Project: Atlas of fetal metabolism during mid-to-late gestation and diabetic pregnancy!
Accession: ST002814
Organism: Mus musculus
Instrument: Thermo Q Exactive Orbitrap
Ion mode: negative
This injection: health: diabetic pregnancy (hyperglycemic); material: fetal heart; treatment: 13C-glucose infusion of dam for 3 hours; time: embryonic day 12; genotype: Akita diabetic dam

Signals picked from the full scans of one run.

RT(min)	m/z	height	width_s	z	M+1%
1.57	637.3040	1.9e5	17	-	-
1.57	325.2473	1.5e5	19	-	-
1.57	79.9552	1.5e5	42	-	-
1.61	325.1634	2.0e5	39	-	-
1.61	527.2617	1.7e5	28	-	-
1.66	278.3710	2.1e5	19	-	-
1.66	341.2689	1.9e5	28	-	-
1.66	209.1532	1.7e5	11	-	-
1.66	399.1432	1.6e5	11	-	-
1.71	528.2702	1.7e5	22	-	-
1.71	346.2139	1.3e5	14	-	-
1.75	323.2326	2.0e5	17	-	-
1.75	177.0906	1.5e5	14	-	-
1.80	271.1181	2.0e5	20	-	-
1.80	237.1117	2.0e5	14	-	-
1.80	197.1168	1.9e5	22	-	-
1.80	478.2912	1.9e5	14	-	-
1.80	225.1119	1.7e5	25	-	-
1.80	259.1538	1.6e5	20	-	-
1.80	167.0362	1.6e5	27	-	-
1.80	153.0904	1.5e5	20	-	-
1.80	271.1538	1.5e5	25	-	-
1.80	364.2246	1.3e5	11	-	-
1.80	295.0811	1.2e5	17	-	-
1.80	195.1012	1.2e5	17	-	-
1.80	432.2945	1.1e5	11	-	-
1.85	196.1327	1.8e5	14	-	-
1.85	341.1590	1.3e5	23	-	-
1.85	315.1433	1.2e5	14	-	-
1.89	331.1745	1.8e5	14	-	-
1.89	224.1278	1.4e5	11	-	-
1.94	183.1011	2.0e5	17	-	-
1.94	154.0857	1.8e5	28	-	-
1.94	175.0960	1.7e5	11	-	-
1.94	197.0804	1.7e5	14	-	-
1.94	136.0388	1.5e5	11	-	-
1.94	301.1645	1.5e5	23	-	-
1.94	289.1648	1.5e5	14	-	-
1.94	239.0912	1.4e5	22	-	-
1.94	238.1072	1.0e5	54	-	-
1.98	275.1487	2.0e5	11	-	-
1.98	245.1381	1.9e5	20	-	-
1.98	211.0963	1.8e5	20	-	-
1.98	257.1020	1.7e5	11	-	-
1.98	229.1071	1.7e5	17	-	-
1.98	238.1262	1.6e5	26	-	-
1.98	301.1278	1.5e5	14	-	-
1.98	140.0700	1.5e5	21	-	-
1.98	183.0646	1.4e5	15	-	-
1.98	291.1439	1.3e5	8	-	-
1.98	277.1282	1.1e5	8	-	-
2.03	220.0635	1.4e5	15	-	-
2.08	171.0105	2.0e5	21	-	-
2.13	193.0161	1.4e5	21	-	-
2.13	170.0999	7.4e4	53	-	-
2.18	206.0208	1.6e5	28	-	-
2.18	103.0749	9.0e4	25	-	-
2.18	237.0902	8.2e4	254	-	-
2.18	189.0290	6.3e4	53	-	-
2.23	234.0429	6.0e4	25	-	-
2.23	155.0334	5.5e4	19	-	-
2.23	78.9571	5.1e4	12	-	-
2.23	297.0963	4.8e4	34	-	-
2.23	231.1337	4.7e4	47	-	-
2.23	201.0923	3.8e4	41	-	-
2.28	170.0807	1.3e5	47	-	-
2.28	120.0198	1.1e5	32	-	-
2.28	108.0200	9.8e4	35	-	-
2.28	139.0054	8.3e4	28	-	-
2.28	158.0806	6.7e4	50	-	-
2.28	171.1123	5.1e4	44	-	-
2.33	206.1381	1.0e5	31	-	-
2.33	133.0505	8.8e4	84	-	-
2.33	131.0331	7.8e4	73	-	-
2.33	301.0469	7.5e4	16	-	-
2.33	232.1174	4.8e4	44	-	-
2.39	170.9953	2.1e5	100	-	-
2.39	93.0330	2.0e5	41	-	-
2.39	118.0391	1.8e5	22	-	-
2.39	115.0017	1.1e5	22	-	-
2.39	361.0442	8.3e4	50	-	-
2.39	112.9594	4.9e4	22	-	-
2.39	296.0811	4.2e4	16	-	-
2.44	176.0370	1.4e5	44	-	-
2.44	111.0072	1.2e5	22	-	-
2.44	183.0647	1.2e5	25	-	-
2.44	78.0413	8.8e4	32	-	-
2.44	99.0069	7.5e4	19	-	-
2.44	111.0437	6.6e4	25	-	-
2.44	217.0703	5.9e4	53	-	-
2.49	242.9814	1.7e5	41	-	-
2.49	241.0815	1.1e5	32	-	-
2.49	121.0560	7.0e4	41	-	-
2.49	163.0132	4.7e4	32	-	-
2.49	255.0866	3.4e4	63	-	-
2.54	182.9351	9.7e4	106	-	-
2.54	122.9657	8.6e4	140	-	-
2.54	119.0234	6.5e4	28	-	-
2.54	215.0457	6.2e4	70	-	-
2.54	208.0635	5.5e4	35	-	-
